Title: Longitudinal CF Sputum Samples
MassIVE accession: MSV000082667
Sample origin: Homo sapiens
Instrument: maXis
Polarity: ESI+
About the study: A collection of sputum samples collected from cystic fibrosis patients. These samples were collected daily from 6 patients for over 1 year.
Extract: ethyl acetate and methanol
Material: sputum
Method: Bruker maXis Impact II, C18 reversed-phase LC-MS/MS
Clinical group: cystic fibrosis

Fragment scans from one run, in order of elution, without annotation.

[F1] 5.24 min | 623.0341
weak [<20%]: 120.077,136.074,169.084,247.935,331.950,333.956,336.947,391.972,393.966,413.978,415.972,475.996,541.005. strong [>20%]: 455.989,477.986,540.007,558.020,623.033.

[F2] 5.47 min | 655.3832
weak [<20%]: 120.078,167.078,184.108,185.088,200.140,228.134,229.068,231.179,247.092,297.192,298.180,341.219,443.277,473.269. strong [>20%]: 86.091,212.102,246.092,280.169,325.189,359.176,442.267,472.270.

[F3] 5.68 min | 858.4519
weak [<20%]: 86.092,137.077,244.093,284.140,315.132,321.171,369.183,377.713,420.258,434.258,484.302,641.337,673.330,754.416. strong [>20%]: 70.062,72.077,120.077,136.074,166.084,253.120,256.146,672.826.

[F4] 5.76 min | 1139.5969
weak [<20%]: 70.061,138.055,185.094,189.125,274.095,302.137,304.146,383.192,385.179,402.206,502.258,553.255. strong [>20%]: 213.088,284.124,401.207.

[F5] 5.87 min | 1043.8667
weak [<20%]: 86.092,88.036,136.075,141.101,166.086,187.107,217.082,253.120,256.145,311.140,329.143,344.146,557.256,672.829,673.328,712.390,761.915. strong [>20%]: 169.095,186.124,214.120,245.077,458.187.

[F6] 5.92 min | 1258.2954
weak [<20%]: 86.092,136.072,185.089,189.120,213.086,245.076,256.122,284.126,383.127,383.195,402.211,502.257,503.247,533.331,589.283,590.288,605.821,606.328,655.349,655.867,704.899. strong [>20%]: 401.204.

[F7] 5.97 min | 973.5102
weak [<20%]: 372.200,546.769,607.314,657.360,754.351. strong [>20%]: 72.076,86.093,120.078,129.100,136.073,145.096,159.091,166.085,173.092,186.122,253.120,256.147,286.177,472.257,607.827,672.823,673.332.

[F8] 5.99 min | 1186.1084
weak [<20%]: 129.100,136.076,159.090,185.092,187.070,189.123,213.086,237.138,284.129,286.177,302.137,314.139,350.217,372.208,383.195,385.174,403.212,472.253,502.254,503.258. strong [>20%]: 401.204,402.209.

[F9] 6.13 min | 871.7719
weak [<20%]: 70.061,120.077,129.100,202.079,230.072,261.111,333.126,346.204,517.307,660.351,717.410,831.451,831.939. strong [>20%]: 86.093,127.085,143.117,175.089,203.084,260.108,345.200,373.192,716.896.

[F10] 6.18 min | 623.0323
weak [<20%]: 86.093,123.038,197.067,289.955,331.950,413.977,434.965,559.007. strong [>20%]: 351.961,393.971,455.988,475.996,477.993,540.007,541.013,558.015,623.034.

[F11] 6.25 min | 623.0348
weak [<20%]: 137.057,267.939,287.954,309.168,323.153,332.945,339.137,393.963,413.977,415.980,478.991,559.019. strong [>20%]: 331.953,351.959,455.988,475.991,477.990,540.005,558.013,623.031.

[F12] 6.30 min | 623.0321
weak [<20%]: 123.039,125.987,249.154,274.936,289.949,290.925,331.955,351.963,415.978,541.023. strong [>20%]: 393.971,413.980,455.984,475.997,477.985,540.007,558.012,623.034.

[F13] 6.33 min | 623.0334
weak [<20%]: 123.041,125.992,193.079,204.963,274.930,289.954,373.958,413.970,415.978,455.998,541.008,559.017. strong [>20%]: 393.974,475.999,477.987,540.008,558.016,623.037.

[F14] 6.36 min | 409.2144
weak [<20%]: 83.044,98.973,121.060,122.059,164.107,173.042,191.055,263.083,281.098,335.139,336.139,353.151,407.236. strong [>20%]: 172.038,190.050.

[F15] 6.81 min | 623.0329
weak [<20%]: 179.066,209.081,224.979,253.108,289.939,290.933,329.955,331.956,333.953,351.958,391.979,413.986,415.975,455.992,457.992,541.005. strong [>20%]: 393.972,475.995,477.996,540.008,558.014,623.033.

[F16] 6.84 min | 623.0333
weak [<20%]: 123.038,181.084,193.084,221.119,269.935,291.942,331.958,339.152,353.958,393.973,415.970,437.199,455.994,541.017. strong [>20%]: 351.964,413.989,475.996,477.991,540.009,558.017,623.033.

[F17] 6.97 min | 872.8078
weak [<20%]: 84.039,86.093,102.071,123.040,129.100,155.081,187.071,195.101,230.149,242.153,350.136,419.199,448.193,560.271,793.429,794.452. strong [>20%]: 101.068,187.144,215.140,284.126,343.201,447.188.

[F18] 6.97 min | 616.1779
weak [<20%]: 123.036,181.084,209.085,223.095,237.108,255.117,369.192,498.155,499.168,544.147,555.174,557.058,559.168,613.318,614.189. strong [>20%]: 557.167,558.168,616.177.

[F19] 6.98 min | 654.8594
weak [<20%]: 101.069,102.060,120.077,123.038,129.098,137.056,165.052,187.143,219.110,223.102,267.130,284.125,295.111,295.149,395.168,555.148,557.164,558.169,614.191,618.179. strong [>20%]: 616.179,617.182.

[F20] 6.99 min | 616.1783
weak [<20%]: 498.149,499.156,543.149,555.168,556.171,559.173,614.183. strong [>20%]: 557.166,558.167,616.178.

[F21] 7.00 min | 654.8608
weak [<20%]: 72.077,86.096,120.079,187.144,197.073,219.150,284.130,291.118,311.182,353.187,558.169,614.186,615.189,618.189. strong [>20%]: 557.167,616.179,617.182.

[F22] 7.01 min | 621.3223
weak [<20%]: 125.990,136.074,137.053,157.014,323.153,349.969,393.974,413.983,415.970,455.992,457.986,475.992,477.986,500.154,541.005,558.018,558.168,560.177,619.187. strong [>20%]: 540.008,559.171,618.184.

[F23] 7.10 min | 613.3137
weak [<20%]: 137.056,309.169,498.159,555.162,556.181,559.174,601.161. strong [>20%]: 557.167,558.167.

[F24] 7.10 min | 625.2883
weak [<20%]: 123.038,123.079,137.056,166.056,193.082,209.062,211.089,267.127,289.944,293.138,329.962,331.958,351.959,393.969,413.975,455.990,475.992,477.988,558.013. strong [>20%]: 540.010,622.031,623.032.

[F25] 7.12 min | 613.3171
weak [<20%]: 123.039,137.055,165.055,181.085,195.100,238.113,253.145,269.128,293.130,295.153,313.161,341.162,498.151,543.148,555.167,556.169,559.168,572.162. strong [>20%]: 557.165,558.167.

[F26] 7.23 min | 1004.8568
weak [<20%]: 86.092,120.063,120.079,129.100,188.148,230.153,247.144,265.117,267.112,350.138,414.176,560.277,661.321. strong [>20%]: 84.039,101.067,136.074,187.143,215.139,283.130,284.125,343.199,447.190.

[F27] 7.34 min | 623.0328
weak [<20%]: 81.065,157.014,287.948,293.138,293.177,321.130,329.961,331.957,351.960,352.021,395.978,413.983,415.969,455.985,475.995,477.987,541.016. strong [>20%]: 393.975,540.007,558.019,623.032.

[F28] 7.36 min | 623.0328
weak [<20%]: 86.093,163.109,181.082,237.107,265.109,295.154,309.175,323.154,331.967,353.962,361.272,365.167,393.971,413.972,415.981,455.983,475.995,476.993. strong [>20%]: 477.992,540.007,558.017,623.034.

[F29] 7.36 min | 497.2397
weak [<20%]: 107.082,135.078,139.055,159.080,205.100,223.112,245.085,247.148,260.121,276.150,296.158,361.150. strong [>20%]: 121.062,171.080,179.086,205.065,251.145,265.160,275.143,293.155,295.149,313.160.

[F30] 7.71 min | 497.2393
weak [<20%]: 88.068,121.061,123.039,123.078,124.997,137.055,181.088,185.077,193.084,251.128,253.145,313.278,314.280. strong [>20%]: 104.105,184.073.

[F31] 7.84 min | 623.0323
weak [<20%]: 137.055,249.105,267.120,295.121,331.954,333.948,337.169,393.977. strong [>20%]: 305.137,413.986,455.991,475.994,477.991,540.008,541.011,558.016,623.032.

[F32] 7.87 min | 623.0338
weak [<20%]: 99.040,237.108,251.091,253.146,295.158,305.136,307.153,329.965,331.954,353.150,393.974,415.972,541.015. strong [>20%]: 123.039,181.081,413.978,455.988,475.992,477.989,540.006,558.019,623.033.

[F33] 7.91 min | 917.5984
weak [<20%]: 104.096,123.035,137.057,197.077,266.287,267.292,420.288,421.214,439.299,481.307,482.266,483.359,581.261,677.974. strong [>20%]: 339.291,340.295,438.299,462.296,480.311,482.359,789.996.

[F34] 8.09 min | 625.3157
weak [<20%]: 123.038,137.057,163.070,181.077,193.082,197.077,237.114,293.138,325.167,331.953,351.969,393.975,413.975,415.974,475.994,477.994,478.980,540.006,541.013,558.019. strong [>20%]: 622.030,623.030.

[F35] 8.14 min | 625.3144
weak [<20%]: 121.059,123.041,137.055,164.090,207.100,213.041,223.094,331.957,337.166,341.151,341.309,351.971,393.973,413.983,415.974,455.977,475.994,477.989,540.006,558.018. strong [>20%]: 622.033,623.035.

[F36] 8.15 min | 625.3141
weak [<20%]: 121.059,123.039,181.085,183.064,193.084,209.079,267.116,283.020,289.945,311.146,311.942,333.947,371.968,393.975,413.981,455.991,477.991,540.005,541.012,558.019. strong [>20%]: 622.031,623.037.

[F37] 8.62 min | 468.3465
weak [<20%]: 71.081,84.076,95.084,98.980,123.039,123.076,155.008,209.082,223.091,295.320,296.321,312.329,392.295,393.295,448.317,466.328. strong [>20%]: 294.317.

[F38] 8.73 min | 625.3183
weak [<20%]: 123.039,123.079,127.074,135.114,165.055,195.098,197.077,237.108,251.130,325.160,329.163,345.153,353.192,367.169,455.991,475.986,477.993,541.006,558.024. strong [>20%]: 540.004,622.029,623.034.

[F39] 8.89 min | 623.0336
weak [<20%]: 111.080,137.053,141.053,237.115,247.098,265.140,267.119,295.153,367.165,397.182,541.023. strong [>20%]: 123.040,381.192,393.972,413.981,415.973,455.992,475.994,477.991,540.002,558.018,623.032.

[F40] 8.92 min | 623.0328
weak [<20%]: 123.038,139.073,179.108,184.081,209.078,221.114,251.125,253.109,290.011,307.122,395.971,415.972,455.991,541.002,558.014. strong [>20%]: 137.056,193.086,393.964,475.997,477.993,540.009,623.032.

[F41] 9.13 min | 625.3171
weak [<20%]: 109.099,123.039,157.017,181.087,193.085,197.080,209.079,237.112,293.177,309.136,313.168,323.147,329.160,331.954,393.971,416.976,477.982,558.011,623.305. strong [>20%]: 540.009,622.030,623.034.

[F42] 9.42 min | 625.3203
weak [<20%]: 123.040,181.084,193.083,195.096,197.070,237.117,289.952,309.129,331.953,353.192,367.177,381.186,393.972,415.973,455.987,475.962,477.991,541.008,558.023,623.029. strong [>20%]: 540.007,622.032.

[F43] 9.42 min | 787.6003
weak [<20%]: 83.083,95.082,109.099,123.041,146.979,185.079,195.099,209.079,235.136,247.242,253.115,255.121,265.254,267.268,339.292,341.303,352.286,603.535,606.559,607.562. strong [>20%]: 184.072,605.553.

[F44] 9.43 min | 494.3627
weak [<20%]: 84.077,109.096,121.058,123.039,123.074,137.057,137.096,155.009,179.065,181.080,209.080,235.128,237.107,305.139,324.353,341.364,420.332,476.345,491.324. strong [>20%]: 322.349,323.350,340.360.

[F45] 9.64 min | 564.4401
weak [<20%]: 86.091,105.105,123.040,123.076,137.057,139.006,166.060,181.023,181.084,193.081,197.079,237.110,240.100,263.130,279.124,293.135,548.380,562.425. strong [>20%]: 104.104,124.999,184.072,564.443.

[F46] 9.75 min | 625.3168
weak [<20%]: 123.037,123.115,181.084,193.085,195.101,196.071,255.124,313.160,323.152,329.160,337.158,339.144,367.170,369.185,415.972,455.995,477.991,541.018,558.011. strong [>20%]: 540.006,622.031,623.037.

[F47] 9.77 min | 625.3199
weak [<20%]: 99.039,123.038,123.078,163.077,181.088,193.084,235.130,239.125,249.122,255.120,279.124,279.159,309.170,313.167,325.124,325.172,415.971,455.996,540.007,558.018,623.035. strong [>20%]: 622.029.

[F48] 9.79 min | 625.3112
weak [<20%]: 123.040,137.057,181.077,193.080,195.098,223.095,237.110,253.110,267.125,279.124,289.941,307.152,309.133,323.146,325.172,329.159,337.158,477.989,558.011. strong [>20%]: 540.004,622.026,623.033.

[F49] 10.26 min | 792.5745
weak [<20%]: 83.081,109.099,111.114,123.041,137.055,185.076,186.076,214.084,247.248,265.254,267.270,339.292,341.305,342.311,352.284,604.537,607.556. strong [>20%]: 184.073,605.552,606.556.

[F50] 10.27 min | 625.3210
weak [<20%]: 123.040,123.080,139.070,179.100,181.083,193.083,209.079,223.095,225.107,255.122,267.120,279.127,309.129,329.171,335.154,475.999,477.993,558.012,623.292. strong [>20%]: 540.008,622.033,623.032.

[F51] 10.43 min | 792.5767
weak [<20%]: 86.092,95.082,124.997,146.978,185.075,186.078,214.085,265.253,339.291,341.306,352.287,606.557,607.559. strong [>20%]: 184.073,605.552.

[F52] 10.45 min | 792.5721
weak [<20%]: 86.091,95.081,109.096,123.041,185.074,186.082,214.084,247.245,265.252,267.272,323.146,339.293,341.307,352.285,604.541,607.565. strong [>20%]: 184.072,605.551,606.557.

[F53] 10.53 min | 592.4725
weak [<20%]: 86.092,105.109,123.039,124.999,137.056,166.061,181.024,185.082,209.081,237.112,291.152,295.113,309.138,310.315,321.125,349.198,531.454,589.435,590.446. strong [>20%]: 104.104,184.072,592.474.

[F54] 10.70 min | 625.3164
weak [<20%]: 86.090,123.039,137.054,197.080,209.079,221.122,265.104,279.124,307.149,309.166,311.146,313.164,323.149,325.166,341.158,393.971,413.980,477.987,539.998,558.033. strong [>20%]: 622.030,623.035.

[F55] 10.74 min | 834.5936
weak [<20%]: 123.039,137.056,185.076,197.076,224.236,237.115,237.239,252.268,254.249,282.279,462.471,474.469,475.469,476.481,493.480,503.404,816.573. strong [>20%]: 184.072,236.238,264.270,265.275,492.481.

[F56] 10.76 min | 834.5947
weak [<20%]: 123.040,137.056,181.084,185.076,224.239,225.244,235.130,237.243,252.269,255.250,265.275,462.473,463.473,474.468,494.487. strong [>20%]: 184.074,236.238,254.250,264.270,282.278,492.479,493.482.

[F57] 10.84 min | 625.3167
weak [<20%]: 123.078,137.058,165.087,193.082,195.101,197.081,221.115,237.111,251.088,251.125,253.108,293.131,295.118,325.166,337.166,341.156,381.196,558.015. strong [>20%]: 123.038,540.008,622.029,623.025.

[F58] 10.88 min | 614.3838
weak [<20%]: 104.106,123.039,126.052,137.055,139.057,163.072,168.065,181.082,184.073,186.079,195.099,221.113,237.107,249.107,265.271,282.279,295.153,311.149,313.162,520.516. strong [>20%]: 138.053,264.270.

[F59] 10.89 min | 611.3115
weak [<20%]: 123.038,126.052,137.057,144.065,168.064,181.081,183.064,195.097,211.097,223.094,237.112,252.272,255.121,282.282,311.151,313.167,325.162,504.515,520.509. strong [>20%]: 138.053,264.270,265.275.

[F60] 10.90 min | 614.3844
weak [<20%]: 123.037,126.052,137.056,139.057,144.063,181.078,183.063,186.074,193.081,195.103,197.079,204.087,252.270,267.122,282.279,295.155,366.144,520.513. strong [>20%]: 138.053,168.064,264.270,265.273.
